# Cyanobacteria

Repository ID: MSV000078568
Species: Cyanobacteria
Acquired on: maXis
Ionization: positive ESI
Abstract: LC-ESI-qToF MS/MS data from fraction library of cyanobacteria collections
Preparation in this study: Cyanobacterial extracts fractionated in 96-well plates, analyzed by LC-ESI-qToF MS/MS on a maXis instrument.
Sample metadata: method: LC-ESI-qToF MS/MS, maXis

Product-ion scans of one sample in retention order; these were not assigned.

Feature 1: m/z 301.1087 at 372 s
107.087   73%
123.119   98%
134.979   86%
140.076   76%
158.107   66%
180.180   74%
192.901   100%
194.097   69%
211.147   76%
220.924   74%
247.091   68%
280.123   86%
285.839   82%
299.255   82%

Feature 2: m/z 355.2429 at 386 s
93.073   20%
163.078   18%
165.090   28%
216.925   17%
227.128   46%
241.958   17%
242.191   19%
264.901   19%
266.182   22%
267.124   19%
270.129   21%
313.303   23%
353.207   30%
353.268   100%

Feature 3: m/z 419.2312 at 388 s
190.973   67%
217.086   61%
252.293   72%
257.176   71%
273.183   70%
292.118   62%
302.324   68%
302.895   66%
319.230   100%
320.179   57%
320.220   75%
353.204   59%
354.204   61%
416.243   78%

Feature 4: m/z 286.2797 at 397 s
97.071   26%
122.055   32%
139.883   28%
144.108   26%
146.093   32%
177.905   28%
200.066   31%
215.114   31%
220.936   41%
246.144   28%
252.044   31%
254.181   28%
268.303   27%
284.336   100%

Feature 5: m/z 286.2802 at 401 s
124.991   46%
168.174   62%
175.149   52%
183.120   50%
210.910   52%
220.944   67%
220.969   44%
238.113   46%
247.808   74%
268.307   45%
269.142   45%
284.301   100%

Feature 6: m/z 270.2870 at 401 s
133.100   78%
140.959   91%
158.084   80%
214.134   80%
228.894   81%
242.913   72%
247.082   65%
251.210   100%
267.795   83%

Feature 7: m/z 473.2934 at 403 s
133.002   65%
140.069   63%
230.052   59%
304.907   64%
341.217   63%
360.892   100%
361.228   58%
369.691   69%
371.883   58%
381.355   59%
387.709   63%
401.301   58%
438.311   61%
471.330   88%

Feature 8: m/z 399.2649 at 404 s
158.077   75%
167.034   52%
199.112   62%
240.882   67%
256.108   63%
277.188   53%
286.313   70%
305.836   58%
312.890   71%
319.222   100%
371.749   67%
396.265   66%
397.264   52%
397.306   64%

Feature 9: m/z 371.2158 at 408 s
151.096   42%
224.090   37%
237.110   44%
267.099   36%
274.060   41%
306.178   44%
309.152   41%
313.691   44%
345.300   40%
348.719   36%
351.276   41%
369.260   100%
369.308   72%
371.216   55%

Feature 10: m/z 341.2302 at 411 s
333.300   64%
334.304   27%
339.252   28%
341.226   100%

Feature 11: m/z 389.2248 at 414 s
237.968   49%
250.178   100%
258.912   61%
261.203   87%
276.136   51%
288.912   59%
291.935   48%
330.073   56%
346.907   48%
360.223   48%
367.311   66%
372.218   57%
387.147   54%
387.262   54%

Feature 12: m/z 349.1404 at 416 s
101.135   11%
121.102   13%
133.088   17%
151.098   100%
201.097   10%
207.105   11%
212.988   10%
226.178   18%
270.924   10%
307.208   14%
316.276   9%
333.296   92%
334.297   15%
347.261   21%

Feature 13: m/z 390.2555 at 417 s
65.097   14%
135.062   17%
203.146   15%
221.173   26%
234.160   49%
250.176   32%
261.210   54%
262.182   60%
264.791   15%
290.209   19%
302.210   100%
330.268   15%
333.315   17%
372.287   29%

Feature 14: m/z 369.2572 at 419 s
165.090   24%
175.157   16%
216.026   15%
226.920   16%
263.099   15%
273.259   14%
299.847   14%
323.185   14%
335.287   14%
337.240   15%
367.142   16%
367.223   14%
367.282   100%
369.261   32%

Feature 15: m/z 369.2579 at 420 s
194.122   15%
201.106   16%
228.133   15%
239.241   15%
285.061   15%
309.159   16%
309.219   17%
319.887   18%
320.888   15%
328.235   17%
328.333   15%
330.880   16%
367.280   100%
367.746   18%

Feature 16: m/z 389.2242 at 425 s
125.086   41%
149.025   53%
201.083   36%
202.959   34%
219.828   50%
223.066   38%
250.117   39%
261.214   40%
263.128   34%
311.885   53%
348.288   60%
349.296   69%
371.155   47%
387.256   100%

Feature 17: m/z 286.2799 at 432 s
122.051   9%
125.098   10%
129.968   13%
132.028   11%
134.106   9%
177.210   9%
220.935   13%
240.916   9%
243.982   10%
246.929   10%
263.135   12%
264.703   10%
284.293   27%
284.331   100%

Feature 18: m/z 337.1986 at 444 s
121.061   27%
123.043   16%
142.022   15%
149.095   30%
194.127   19%
195.138   21%
212.204   15%
222.160   22%
263.163   100%
277.179   14%
291.185   15%
319.224   29%
319.296   26%
335.226   16%

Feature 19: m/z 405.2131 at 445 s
97.071   61%
97.102   60%
101.043   100%
129.073   70%
130.079   54%
137.135   60%
140.156   59%
178.031   94%
180.987   52%
253.182   52%
283.266   55%
360.231   86%
360.280   54%
389.306   63%

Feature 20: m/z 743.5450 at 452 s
121.098   4%
174.947   6%
212.164   4%
221.173   4%
262.181   10%
338.052   5%
370.298   7%
374.304   100%
375.306   25%
376.314   12%
392.320   6%
406.213   5%
408.109   5%
570.327   4%

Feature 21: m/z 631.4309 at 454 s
108.047   5%
192.133   5%
255.065   5%
262.179   100%
263.129   20%
263.184   26%
303.096   5%
374.307   6%
392.314   52%
393.316   22%
393.357   7%
413.227   6%
430.921   8%
543.311   5%

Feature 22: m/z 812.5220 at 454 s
191.785   6%
221.124   7%
262.178   9%
263.184   10%
310.237   9%
370.848   6%
374.307   7%
392.315   28%
393.320   9%
443.288   100%
444.292   31%
445.301   6%
459.276   7%
809.566   9%

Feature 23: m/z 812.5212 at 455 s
136.072   10%
209.041   10%
243.108   10%
244.115   10%
252.989   11%
263.183   10%
310.235   10%
392.317   48%
443.287   100%
444.291   27%
445.292   16%
539.213   10%
765.208   10%
809.451   9%

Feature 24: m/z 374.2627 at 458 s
143.995   77%
155.100   62%
167.037   66%
187.153   73%
193.133   93%
198.189   79%
230.269   68%
249.915   86%
263.128   77%
281.123   62%
291.180   100%
298.790   86%
320.745   84%
370.921   64%

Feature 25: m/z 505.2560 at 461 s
135.015   78%
293.031   67%
357.023   62%
392.309   85%
419.211   62%
420.220   67%
460.198   66%
463.335   60%
466.303   100%
474.809   62%
489.353   63%
502.098   57%
502.321   59%
503.473   78%

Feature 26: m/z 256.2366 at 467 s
102.094   66%
108.847   65%
109.099   60%
165.123   82%
169.086   69%
171.142   59%
191.180   59%
195.912   62%
196.911   59%
205.970   76%
213.107   75%
213.920   100%
217.048   66%
219.232   69%

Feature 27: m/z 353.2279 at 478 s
95.088   38%
142.160   36%
177.171   36%
180.057   36%
209.147   35%
220.939   39%
223.973   39%
233.202   43%
249.149   69%
263.164   34%
268.959   35%
335.295   85%
345.714   35%
351.253   100%

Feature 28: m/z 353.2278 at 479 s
142.157   74%
163.152   44%
211.121   41%
235.131   88%
249.145   60%
276.897   44%
282.128   42%
304.890   65%
313.285   84%
333.238   51%
335.296   70%
336.291   63%
338.345   67%
351.258   100%

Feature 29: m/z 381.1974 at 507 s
167.107   98%
226.959   75%
227.169   77%
236.209   78%
238.190   78%
238.217   82%
242.082   75%
293.184   75%
301.145   85%
317.864   75%
320.186   80%
329.195   75%
362.349   82%
378.221   100%

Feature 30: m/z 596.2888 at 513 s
135.056   100%
200.956   75%
226.965   85%
239.112   78%
253.122   80%
256.097   74%
283.078   80%
321.134   94%
328.127   77%
415.719   77%
499.559   78%
515.844   77%
590.297   75%
593.856   94%

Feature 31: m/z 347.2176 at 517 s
121.965   77%
180.939   81%
186.141   79%
235.131   67%
243.882   72%
278.134   74%
299.857   68%
302.884   68%
302.919   75%
309.849   74%
318.173   77%
327.799   100%
328.307   89%
345.133   81%

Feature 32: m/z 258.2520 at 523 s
111.047   64%
129.051   56%
185.005   56%
190.811   58%
191.901   65%
198.930   65%
207.175   55%
215.073   62%
219.096   62%
241.265   62%
245.117   65%
245.925   77%
256.095   60%
256.261   100%

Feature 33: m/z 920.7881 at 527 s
297.082   71%
305.116   93%
356.151   71%
430.905   71%
512.148   83%
663.774   72%
719.871   78%
724.252   76%
732.288   83%
840.258   72%
869.192   100%
870.976   74%
871.264   74%
893.412   79%

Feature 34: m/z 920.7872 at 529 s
158.964   38%
226.950   100%
339.301   41%
466.371   40%
536.241   40%
580.803   42%
723.919   42%
777.472   44%
829.732   47%
839.369   39%
907.609   40%
917.573   68%
918.387   42%
918.557   68%

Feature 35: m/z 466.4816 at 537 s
160.116   68%
187.087   69%
233.242   71%
300.275   74%
354.309   82%
357.840   68%
382.149   72%
384.741   88%
400.166   71%
414.957   82%
419.091   89%
434.901   100%
463.025   77%
463.292   95%

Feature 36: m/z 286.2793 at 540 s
58.931   6%
144.902   5%
170.128   5%
222.914   5%
224.997   4%
246.175   5%
268.303   5%
284.004   4%
284.175   4%
284.242   5%
284.297   100%

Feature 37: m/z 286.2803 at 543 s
284.295   100%

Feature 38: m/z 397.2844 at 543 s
129.071   69%
173.014   72%
225.154   56%
229.853   56%
239.235   56%
263.128   72%
267.163   62%
301.220   67%
308.833   73%
311.860   100%
313.158   61%
345.229   69%
378.194   77%
391.781   61%

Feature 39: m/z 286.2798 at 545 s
111.116   7%
126.979   6%
140.105   6%
164.173   6%
186.106   8%
210.255   7%
220.934   16%
242.175   7%
253.122   7%
268.154   8%
268.297   6%
274.706   7%
283.323   7%
284.295   100%

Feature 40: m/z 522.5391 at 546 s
83.079   55%
135.008   62%
200.900   56%
263.842   53%
306.867   53%
311.083   58%
316.113   63%
320.861   76%
372.152   83%
489.802   58%
520.315   100%
520.542   60%
520.595   85%
520.851   60%

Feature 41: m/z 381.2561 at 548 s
107.965   36%
109.101   100%
110.107   41%
128.956   34%
147.941   33%
161.082   39%
172.860   45%
185.132   41%
188.118   41%
220.939   36%
239.246   39%
243.939   50%
304.897   35%
379.116   37%

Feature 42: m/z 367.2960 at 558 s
125.134   100%
145.100   80%
159.117   95%
165.167   60%
173.131   65%
187.149   65%
199.143   59%
201.169   44%
219.211   59%
241.196   59%
247.248   60%
269.226   50%
302.292   41%
365.137   42%

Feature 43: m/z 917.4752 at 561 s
172.102   81%
226.953   72%
306.899   79%
369.190   78%
465.293   71%
475.802   100%
477.184   93%
537.227   86%
578.450   83%
640.313   76%
655.956   86%
677.954   78%
718.872   72%
809.910   81%

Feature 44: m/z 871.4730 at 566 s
158.964   24%
226.952   80%
341.151   24%
441.298   35%
459.220   28%
460.219   37%
533.248   55%
535.277   37%
592.255   86%
593.270   100%
594.280   47%
597.344   26%
668.325   23%
793.717   24%

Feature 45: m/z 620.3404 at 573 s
226.956   100%
226.989   43%
393.801   43%
418.875   58%
446.825   46%
468.291   45%
495.231   42%
543.242   42%
572.815   45%
602.527   42%
609.934   54%
617.432   42%
617.941   45%
618.436   81%

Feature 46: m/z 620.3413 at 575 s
158.970   30%
226.960   30%
453.179   25%
469.713   32%
478.233   28%
488.895   24%
489.045   24%
498.891   25%
505.781   29%
540.754   37%
549.435   26%
617.434   40%
618.387   44%
618.435   100%

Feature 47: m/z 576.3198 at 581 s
158.970   47%
169.021   43%
226.958   48%
240.919   41%
298.174   45%
325.281   43%
336.271   42%
439.166   43%
442.873   43%
498.247   46%
572.034   47%
573.397   72%
574.404   100%
576.312   77%

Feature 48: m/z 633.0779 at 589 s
158.965   25%
213.098   13%
226.952   93%
228.955   17%
232.917   13%
235.131   14%
277.146   13%
336.937   15%
362.928   66%
430.918   100%
498.906   30%
499.911   18%
532.855   13%
631.436   16%

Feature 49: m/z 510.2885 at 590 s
188.101   13%
226.952   13%
246.122   7%
306.891   11%
310.890   9%
317.900   8%
373.216   8%
417.804   7%
432.803   8%
484.307   11%
489.815   9%
499.856   12%
507.335   10%
508.580   100%

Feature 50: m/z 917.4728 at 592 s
226.951   100%
494.567   58%
503.259   50%
559.517   44%
565.253   56%
565.972   91%
581.260   80%
607.241   44%
640.291   49%
641.318   49%
674.784   45%
727.131   51%
787.830   44%
886.540   46%

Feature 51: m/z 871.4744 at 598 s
158.964   16%
226.953   41%
362.925   12%
430.913   15%
533.248   35%
566.893   16%
592.263   39%
593.275   100%
594.274   39%
702.860   11%
804.188   12%
806.318   11%
867.568   11%
867.625   11%

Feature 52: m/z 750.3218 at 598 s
147.117   6%
226.951   13%
230.947   6%
239.238   7%
467.890   6%
552.785   6%
693.365   7%
695.347   7%
709.380   100%
709.486   8%
710.382   51%
711.380   41%
712.383   14%
713.390   11%

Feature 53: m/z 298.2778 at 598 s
125.055   54%
135.120   65%
184.885   46%
185.040   53%
185.891   100%
206.010   65%
235.904   65%
283.199   47%

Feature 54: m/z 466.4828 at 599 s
158.966   39%
184.891   38%
226.953   100%
242.095   41%
286.977   42%
327.817   37%
329.243   92%
338.663   44%
389.782   39%
395.346   36%
397.230   40%
413.798   36%
464.310   37%
464.362   43%

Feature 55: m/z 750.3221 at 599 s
158.965   9%
226.954   7%
277.175   6%
430.933   8%
583.887   6%
693.345   19%
694.360   7%
709.377   100%
710.382   54%
711.380   50%
712.383   30%
713.370   8%
747.523   7%
747.858   11%

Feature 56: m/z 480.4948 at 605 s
172.118   80%
188.104   95%
313.077   83%
337.920   100%
349.202   66%
382.308   72%
413.282   95%
422.767   69%
437.346   75%
441.310   77%
444.308   74%
446.291   71%
478.329   77%
478.535   97%

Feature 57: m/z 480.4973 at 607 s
162.944   50%
172.112   76%
208.061   67%
216.931   50%
226.951   100%
258.128   50%
270.313   50%
315.353   55%
324.808   52%
345.888   63%
388.683   54%
411.126   51%
428.339   51%
465.259   51%

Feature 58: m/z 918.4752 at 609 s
226.952   100%
237.122   18%
242.928   17%
275.151   17%
430.924   21%
479.243   17%
485.201   19%
492.784   20%
496.294   31%
565.243   27%
566.236   30%
579.256   34%
608.257   24%
639.270   48%

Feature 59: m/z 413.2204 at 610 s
145.098   49%
159.117   80%
161.142   47%
221.226   56%
261.256   47%
301.141   79%
301.176   44%
302.144   51%
309.253   46%
386.394   50%
394.832   47%
395.362   74%
410.474   71%
411.472   100%

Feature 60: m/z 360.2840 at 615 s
158.967   60%
186.122   21%
191.150   28%
220.753   22%
225.026   23%
226.955   100%
227.971   28%
254.229   20%
272.792   22%
301.221   21%
304.744   22%
321.855   21%
327.158   22%
360.281   23%

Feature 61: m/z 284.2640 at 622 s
150.942   76%
157.947   71%
206.030   73%
207.140   70%
217.896   70%
221.238   83%
240.203   69%
243.885   64%
247.119   64%
261.898   71%
263.933   76%
266.281   100%
266.969   69%
282.280   67%

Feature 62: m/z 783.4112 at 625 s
158.968   66%
226.952   100%
242.929   32%
362.933   32%
403.237   57%
404.253   32%
430.909   40%
446.896   31%
582.195   35%
602.819   34%
611.984   34%
646.824   53%
770.505   31%
781.523   49%

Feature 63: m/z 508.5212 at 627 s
158.973   37%
221.792   44%
240.907   37%
285.298   38%
294.795   33%
306.864   34%
311.252   33%
405.331   35%
413.264   36%
437.183   34%
441.305   100%
442.309   60%
442.862   36%
505.322   60%

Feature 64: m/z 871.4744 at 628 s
226.954   31%
228.169   6%
430.918   10%
480.552   6%
498.902   10%
533.253   34%
534.253   8%
566.890   10%
568.906   6%
592.262   43%
593.278   100%
594.280   47%
595.281   7%
867.540   7%

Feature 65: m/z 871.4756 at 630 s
158.965   6%
226.899   7%
226.952   12%
533.253   27%
534.261   12%
535.264   5%
536.258   6%
566.896   7%
592.269   52%
593.273   100%
594.277   42%
595.276   11%
634.878   6%
830.288   6%

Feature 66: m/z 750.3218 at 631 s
709.381   100%
710.385   37%
711.383   40%
712.382   17%

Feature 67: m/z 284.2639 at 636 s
91.886   90%
98.102   85%
117.049   75%
157.132   75%
200.990   75%
203.007   100%
228.885   64%
238.254   78%
241.039   76%
243.816   73%
243.880   76%
262.902   66%
264.998   76%
267.290   71%

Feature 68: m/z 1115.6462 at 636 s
158.961   6%
226.951   27%
264.923   6%
336.940   7%
346.128   6%
430.918   13%
457.253   9%
566.886   6%
569.380   100%
570.387   34%
571.385   19%
572.374   6%
918.758   6%
987.733   6%

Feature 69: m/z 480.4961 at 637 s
189.020   39%
226.950   41%
235.128   39%
288.916   37%
311.930   43%
318.880   37%
345.134   38%
412.124   40%
436.260   36%
441.300   100%
442.303   61%
452.248   38%
478.277   39%
478.532   42%

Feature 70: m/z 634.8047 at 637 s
158.965   45%
226.952   100%
227.953   8%
235.070   9%
294.934   12%
360.337   8%
362.687   9%
362.926   31%
363.936   10%
430.915   54%
498.896   10%
569.380   73%
570.381   14%
599.882   8%

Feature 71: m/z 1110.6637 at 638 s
226.951   17%
233.187   6%
305.152   6%
343.818   7%
345.304   6%
362.929   15%
457.252   7%
516.916   6%
566.887   8%
569.382   100%
570.383   17%
571.404   6%
702.843   6%
974.791   7%

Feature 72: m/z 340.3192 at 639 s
111.121   22%
125.098   21%
137.133   21%
156.134   20%
177.173   21%
191.108   21%
200.866   21%
221.143   23%
240.233   24%
259.951   23%
262.125   22%
277.179   20%
338.239   21%
338.344   100%

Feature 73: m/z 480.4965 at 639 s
154.967   47%
179.009   42%
205.103   52%
242.278   54%
284.078   44%
286.704   52%
346.915   45%
422.812   58%
436.040   43%
441.305   100%
441.351   44%
442.443   44%
464.530   45%
478.294   64%

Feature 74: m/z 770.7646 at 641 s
74.075   10%
158.961   60%
226.953   100%
227.955   15%
235.143   12%
263.137   22%
294.939   17%
362.924   12%
430.918   34%
498.897   38%
565.077   10%
566.889   31%
567.891   10%
634.887   13%

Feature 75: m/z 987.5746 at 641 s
226.951   27%
315.162   7%
439.280   14%
441.296   100%
442.299   31%
480.550   10%
515.880   8%
569.380   62%
570.380   23%
571.387   10%
578.800   8%
607.257   9%
842.464   17%
855.798   9%

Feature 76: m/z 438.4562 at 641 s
109.099   79%
197.053   62%
253.880   57%
298.137   62%
300.889   76%
321.863   60%
325.206   100%
344.132   60%
371.172   54%
388.263   54%
406.221   78%
415.192   61%
417.146   62%
436.255   56%

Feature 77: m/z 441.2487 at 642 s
177.966   27%
198.958   30%
226.955   96%
240.913   26%
242.290   29%
244.877   35%
257.016   30%
302.181   40%
304.998   26%
311.287   26%
379.860   29%
438.504   100%
439.282   48%
439.501   93%

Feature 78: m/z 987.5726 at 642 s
226.949   34%
230.967   8%
362.922   8%
438.493   22%
440.291   9%
440.406   8%
441.297   100%
441.421   8%
442.298   19%
442.353   10%
443.298   17%
522.588   13%
569.380   58%
570.381   16%

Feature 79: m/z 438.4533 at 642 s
183.104   59%
184.896   63%
186.888   70%
226.956   59%
301.172   63%
305.993   100%
315.157   63%
347.070   59%
351.821   59%
362.933   66%
369.201   61%
413.745   72%
419.099   63%
436.388   67%

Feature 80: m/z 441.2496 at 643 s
141.117   9%
158.966   13%
226.954   22%
234.273   12%
238.908   9%
306.896   12%
307.338   8%
315.160   12%
371.171   9%
372.175   13%
438.500   100%
439.150   11%
439.279   21%
439.505   63%

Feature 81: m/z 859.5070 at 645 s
93.891   5%
158.966   15%
226.951   20%
226.992   5%
254.880   5%
388.859   5%
438.503   11%
439.283   8%
441.076   5%
441.298   100%
442.301   15%
443.296   8%
762.789   6%
824.659   5%

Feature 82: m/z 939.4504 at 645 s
226.952   52%
294.935   7%
300.906   9%
438.511   7%
500.035   7%
522.595   100%
523.598   36%
569.369   12%
569.438   7%
570.229   11%
629.231   18%
630.242   15%
634.886   7%
906.823   11%

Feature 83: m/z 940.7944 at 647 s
158.966   15%
226.952   26%
270.928   9%
441.301   11%
442.296   10%
511.243   10%
514.225   10%
522.596   100%
523.604   38%
629.232   15%
630.240   8%
661.265   13%
662.264   10%
937.559   9%

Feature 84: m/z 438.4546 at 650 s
156.180   47%
185.891   49%
186.228   50%
214.253   58%
220.936   49%
253.883   41%
294.194   43%
356.226   61%
360.329   52%
371.184   100%
374.791   44%
376.021   43%
400.875   42%
403.245   49%

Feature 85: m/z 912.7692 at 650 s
158.966   15%
226.954   24%
494.566   100%
495.570   28%
503.243   19%
521.256   15%
552.275   18%
565.250   34%
579.254   45%
580.265   26%
606.247   19%
607.250   53%
639.282   41%
885.544   25%

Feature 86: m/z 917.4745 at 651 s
226.951   43%
494.566   62%
495.570   31%
503.244   32%
552.269   29%
565.244   51%
579.259   100%
580.261   46%
606.244   25%
607.252   70%
608.254   36%
639.281   66%
885.549   54%
886.552   25%

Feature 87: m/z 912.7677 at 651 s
158.966   22%
226.952   32%
494.566   100%
495.568   36%
552.271   44%
565.247   22%
579.264   42%
606.247   22%
607.257   44%
639.284   54%
799.552   22%
800.553   19%
858.560   21%
886.564   22%

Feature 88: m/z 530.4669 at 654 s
158.966   16%
159.970   7%
169.929   7%
224.116   8%
226.952   100%
259.121   9%
276.802   8%
325.871   7%
362.926   16%
386.700   7%
420.782   7%
426.685   8%
430.906   8%
526.811   8%

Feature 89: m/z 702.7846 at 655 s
158.967   19%
159.969   7%
226.953   47%
294.943   16%
362.928   37%
430.914   100%
431.921   10%
432.921   8%
441.306   10%
498.904   37%
566.893   28%
569.379   13%
570.392   7%
634.883   8%

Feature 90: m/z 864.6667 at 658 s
216.928   11%
226.956   28%
305.718   10%
320.872   25%
430.916   11%
441.300   100%
442.303   99%
443.109   10%
443.307   38%
445.313   12%
593.276   12%
729.780   11%
787.539   11%
791.113   10%

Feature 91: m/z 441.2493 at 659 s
226.952   10%
315.158   9%
371.159   5%
438.503   100%
439.298   6%
439.375   5%
439.506   65%
441.243   5%
